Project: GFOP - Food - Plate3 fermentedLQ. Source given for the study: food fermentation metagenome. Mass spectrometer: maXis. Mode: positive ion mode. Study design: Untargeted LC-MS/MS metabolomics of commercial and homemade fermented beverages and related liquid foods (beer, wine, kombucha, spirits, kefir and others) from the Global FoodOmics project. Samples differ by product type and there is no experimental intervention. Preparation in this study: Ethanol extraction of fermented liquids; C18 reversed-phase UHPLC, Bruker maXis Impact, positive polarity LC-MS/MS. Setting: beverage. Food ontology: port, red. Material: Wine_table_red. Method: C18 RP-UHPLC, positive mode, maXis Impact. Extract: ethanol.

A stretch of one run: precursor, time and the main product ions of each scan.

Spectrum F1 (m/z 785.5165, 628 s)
strong (>30%): 785.514
medium (5-30%): 203.056 284.810
weak (<5%): 184.073 707.456 762.514

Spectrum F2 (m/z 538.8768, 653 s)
strong (>30%): 203.052
medium (5-30%): 204.055 281.286 282.280 299.308 336.802 381.803 426.794 489.807 536.608

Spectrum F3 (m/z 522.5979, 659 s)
strong (>30%): 522.598
medium (5-30%): 520.585
weak (<5%): 190.902 203.053 270.312 381.331 519.348

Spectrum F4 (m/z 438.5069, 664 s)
strong (>30%): 438.505
weak (<5%): 203.053

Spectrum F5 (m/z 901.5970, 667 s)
strong (>30%): 901.600
medium (5-30%): 649.415
weak (<5%): 157.120 190.904 203.051 231.085 417.248 533.329 591.370 707.450

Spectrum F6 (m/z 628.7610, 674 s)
strong (>30%): 628.762
medium (5-30%): 409.268 447.294
weak (<5%): 157.104 231.084 380.745

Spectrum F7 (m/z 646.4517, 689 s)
strong (>30%): 203.052 337.104
medium (5-30%): 132.986 269.002 322.210 475.287 505.327 533.328 632.085 632.425

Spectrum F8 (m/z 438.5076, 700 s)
strong (>30%): 438.504
medium (5-30%): 203.054 207.018
weak (<5%): 390.411

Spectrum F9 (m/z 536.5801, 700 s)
strong (>30%): 203.052 536.578
medium (5-30%): 282.280 284.292
weak (<5%): 158.833 309.807 336.805 363.786 381.800 426.800

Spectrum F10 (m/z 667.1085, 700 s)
strong (>30%): 667.105
medium (5-30%): 207.025 311.293 409.266 423.252 452.288 475.291 481.318 651.772 652.437

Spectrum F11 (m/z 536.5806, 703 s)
strong (>30%): 203.053 536.579
medium (5-30%): 282.283
weak (<5%): 132.987 204.056 231.083 284.296 426.798 489.813 534.605

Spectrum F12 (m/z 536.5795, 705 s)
strong (>30%): 536.579
medium (5-30%): 203.052 284.298
weak (<5%): 132.987 204.057 282.277 283.286 285.297 381.802 426.799

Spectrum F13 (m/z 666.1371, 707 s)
strong (>30%): 132.987 136.064 203.050 311.292 389.257 438.284 495.273 551.331 621.418 663.468

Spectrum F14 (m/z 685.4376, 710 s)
strong (>30%): 685.437

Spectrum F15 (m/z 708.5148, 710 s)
strong (>30%): 495.267 496.274 551.331 552.334 607.391 608.397 663.455 664.461
medium (5-30%): 203.054 439.206

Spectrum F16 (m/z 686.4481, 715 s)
strong (>30%): 686.449
weak (<5%): 203.049 337.095 452.288 475.286 481.310 568.367 670.778 683.428 684.443

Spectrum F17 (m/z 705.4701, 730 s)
strong (>30%): 705.467
medium (5-30%): 190.904 200.123 203.051 417.250 452.283 475.290 481.304 690.459 690.803

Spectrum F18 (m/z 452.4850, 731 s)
strong (>30%): 452.487
medium (5-30%): 135.004 184.983 207.026 228.233
weak (<5%): 256.264

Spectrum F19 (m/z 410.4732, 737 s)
strong (>30%): 410.474
medium (5-30%): 207.024
weak (<5%): 184.981

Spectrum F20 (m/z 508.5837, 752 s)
strong (>30%): 508.582
medium (5-30%): 203.054
weak (<5%): 135.005 207.025 254.283 506.569

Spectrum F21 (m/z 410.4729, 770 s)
strong (>30%): 410.474
medium (5-30%): 207.025
weak (<5%): 184.981 203.051

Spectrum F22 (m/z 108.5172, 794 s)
strong (>30%): 57.937 88.003 97.009 99.948 101.948 106.013
medium (5-30%): 72.937 90.947 102.955

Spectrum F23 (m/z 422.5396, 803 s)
strong (>30%): 131.002 149.012 167.022
medium (5-30%): 252.908 393.972

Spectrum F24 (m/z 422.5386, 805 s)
strong (>30%): 131.000 149.011
medium (5-30%): 164.983 167.022
